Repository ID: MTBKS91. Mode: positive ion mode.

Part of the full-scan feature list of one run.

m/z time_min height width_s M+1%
363.051 1.26 3.0e4 10 -
472.096 1.28 2.5e5 6 -
141.018 1.28 2.4e5 7 -
555.026 1.28 2.2e5 22 -
228.108 1.28 1.7e5 14 -
339.092 1.28 1.7e5 10 -
362.999 1.28 1.4e5 5 -
397.055 1.28 1.3e5 11 -
214.995 1.28 1.1e5 7 -
607.080 1.28 1.1e5 12 -
194.066 1.28 9.8e4 6 -
427.017 1.28 8.9e4 11 -
589.083 1.28 8.5e4 13 -
312.165 1.28 6.3e4 7 -
131.089 1.28 4.3e4 6 -
351.014 1.28 4.3e4 7 -
306.082 1.28 3.7e4 6 -
339.050 1.28 3.7e4 5 -
129.055 1.28 3.5e4 22 -
818.914 1.28 3.0e4 6 -
371.315 1.28 3.0e4 7 -
517.070 1.30 2.2e5 10 19
238.092 1.30 1.6e5 11 -
810.415 1.30 1.3e5 10 99
534.097 1.30 1.1e5 7 -
124.039 1.30 1.1e5 7 -
342.070 1.30 9.4e4 6 -
206.152 1.30 7.2e4 4 -
195.005 1.30 6.8e4 23 -
471.112 1.30 5.8e4 6 -
257.085 1.30 5.6e4 5 -
522.203 1.30 4.7e4 10 -
672.106 1.32 3.6e5 5 -
136.062 1.32 2.8e5 4 -
578.053 1.32 2.0e5 6 -
632.127 1.32 2.0e5 5 -
324.059 1.32 1.6e5 7 -
650.207 1.32 1.6e5 4 -
386.026 1.32 1.6e5 4 -
690.187 1.32 1.5e5 6 -
256.102 1.32 5.4e4 9 -
172.060 1.32 5.3e4 11 -
579.481 1.32 4.1e4 18 -
106.068 1.34 3.8e5 6 -
148.043 1.34 3.7e5 5 -
732.125 1.34 3.1e5 5 -
263.087 1.34 2.9e5 5 -
330.118 1.34 2.5e5 5 -
309.088 1.34 2.4e5 5 -
556.092 1.34 2.4e5 4 -
924.152 1.34 2.3e5 4 -
258.108 1.34 2.3e5 6 -
664.116 1.34 2.0e5 5 -
536.161 1.34 1.9e5 4 -
482.107 1.34 1.8e5 5 -
332.562 1.34 1.6e5 5 -
105.037 1.34 1.5e5 6 -
337.076 1.34 1.3e5 10 -
151.058 1.34 1.2e5 6 -
154.086 1.34 1.2e5 5 -
222.079 1.34 1.1e5 5 -
247.092 1.34 9.3e4 9 -
516.086 1.34 8.6e4 6 -
162.022 1.34 7.9e4 6 -
152.070 1.34 6.8e4 7 -
356.118 1.34 6.7e4 7 -
579.610 1.34 6.6e4 5 -
204.069 1.34 5.5e4 6 -
369.066 1.34 5.0e4 11 -
151.056 1.34 5.0e4 5 -
168.065 1.34 4.8e4 10 -
579.678 1.34 4.3e4 9 -
398.053 1.34 3.8e4 15 -
155.143 1.34 3.0e4 18 -
107.070 1.36 4.1e5 6 -
846.634 1.36 3.7e5 4 66
558.593 1.36 3.1e5 4 -
256.129 1.36 2.6e5 6 -
332.134 1.36 2.0e5 5 -
257.113 1.36 1.8e5 5 -
123.055 1.36 1.6e5 5 -
253.092 1.36 1.2e5 7 -
470.144 1.36 1.0e5 5 -
274.092 1.36 1.0e5 9 -
631.008 1.36 8.1e4 7 -
355.087 1.36 8.1e4 9 -
326.585 1.36 4.0e4 9 -
239.112 1.38 4.3e5 6 -
577.088 1.38 4.0e5 5 -
786.142 1.38 4.0e5 6 25
157.013 1.38 3.3e5 6 -
594.115 1.38 3.1e5 7 16
769.116 1.38 2.7e5 5 -
308.021 1.38 1.4e5 11 -
139.002 1.38 1.2e5 7 -
291.011 1.38 1.1e5 6 -
404.035 1.38 1.1e5 6 -
276.108 1.38 1.1e5 7 -
372.113 1.38 1.1e5 7 -
1170.198 1.38 1.0e5 6 -
978.170 1.38 8.9e4 6 -
321.093 1.38 8.7e4 5 -
500.048 1.38 7.2e4 6 -
807.074 1.38 6.1e4 6 -
342.139 1.38 4.9e4 18 -
579.500 1.38 4.7e4 12 -
219.134 1.38 4.6e4 11 -
213.016 1.38 4.2e4 9 -
579.639 1.38 3.9e4 11 -
472.245 1.38 3.0e4 16 -
407.043 1.40 2.8e5 11 10
256.139 1.40 2.5e5 7 -
599.058 1.40 1.3e5 11 25
310.618 1.40 1.3e5 4 -
437.973 1.40 1.2e5 16 -
208.064 1.40 1.1e5 12 -
118.591 1.40 1.0e5 5 -
230.986 1.40 9.5e4 10 -
791.085 1.40 9.3e4 9 -
615.040 1.40 9.2e4 13 -
407.030 1.40 9.0e4 15 -
131.047 1.40 8.2e4 6 -
406.632 1.40 7.9e4 4 -
277.068 1.40 7.1e4 9 -
211.058 1.40 5.6e4 7 -
579.532 1.40 4.5e4 12 -
226.071 1.40 3.7e4 5 -
121.032 1.40 3.2e4 20 -
233.991 1.40 2.9e4 9 -
206.066 1.42 2.2e5 7 -
307.083 1.42 1.7e5 5 -
236.176 1.42 1.1e5 5 -
188.092 1.42 1.0e5 9 -
438.980 1.42 1.0e5 14 -
601.047 1.42 9.1e4 13 -
368.155 1.42 6.7e4 6 -
579.463 1.42 5.3e4 31 -
807.060 1.42 4.8e4 9 -
210.052 1.42 4.4e4 9 -
531.130 1.42 4.3e4 8 -
305.098 1.42 4.1e4 9 -
160.060 1.42 3.5e4 10 -
339.103 1.44 2.5e5 7 10
317.098 1.44 1.5e5 9 -
538.062 1.44 9.5e4 6 -
344.091 1.44 8.9e4 8 -
536.073 1.44 6.4e4 5 -
171.076 1.44 6.1e4 7 -
192.086 1.44 4.4e4 6 -
258.097 1.44 4.4e4 9 -
210.075 1.44 4.1e4 13 -
568.023 1.44 3.6e4 5 -
167.073 1.46 1.7e5 9 -
579.659 1.46 5.2e4 10 -
293.170 1.46 3.7e4 8 -
302.039 1.48 6.4e4 9 -
233.149 1.48 5.6e4 9 -
589.083 1.48 5.6e4 18 -
212.008 1.48 5.5e4 14 -
516.156 1.48 4.7e4 12 -
337.160 1.48 3.5e4 8 -
453.171 1.48 3.4e4 14 -
194.084 1.51 4.3e5 8 -
474.218 1.51 1.6e5 14 18
221.092 1.51 1.4e5 7 -
370.207 1.51 8.9e4 12 -
370.171 1.51 7.0e4 8 -
294.227 1.51 5.9e4 15 -
342.176 1.51 5.3e4 10 -
579.442 1.51 4.2e4 16 -
286.092 1.51 3.4e4 9 -
374.119 1.53 1.5e5 8 -
258.108 1.53 1.3e5 8 -
646.157 1.53 1.0e5 8 -
522.379 1.53 9.2e4 12 -
380.300 1.53 7.4e4 10 -
667.087 1.53 6.5e4 7 -
365.068 1.53 5.4e4 14 -
314.144 1.53 5.3e4 13 -
158.045 1.56 2.1e5 10 -
489.146 1.56 1.5e5 7 -
132.077 1.56 1.0e5 12 -
132.126 1.56 9.9e4 11 -
214.011 1.56 9.6e4 10 -
428.212 1.56 9.3e4 10 -
475.060 1.56 9.3e4 8 -
132.088 1.56 9.1e4 19 -
132.116 1.56 8.3e4 15 -
653.089 1.56 8.0e4 8 -
193.082 1.56 7.0e4 8 -
132.083 1.56 6.3e4 11 -
132.131 1.56 6.2e4 14 -
225.042 1.56 5.5e4 8 -
132.071 1.56 5.4e4 13 -
608.135 1.56 5.1e4 6 -
151.152 1.56 3.7e4 27 -
364.117 1.56 3.2e4 16 -
476.161 1.56 2.9e4 7 -
618.178 1.58 2.1e5 8 26
432.125 1.58 1.6e5 11 -
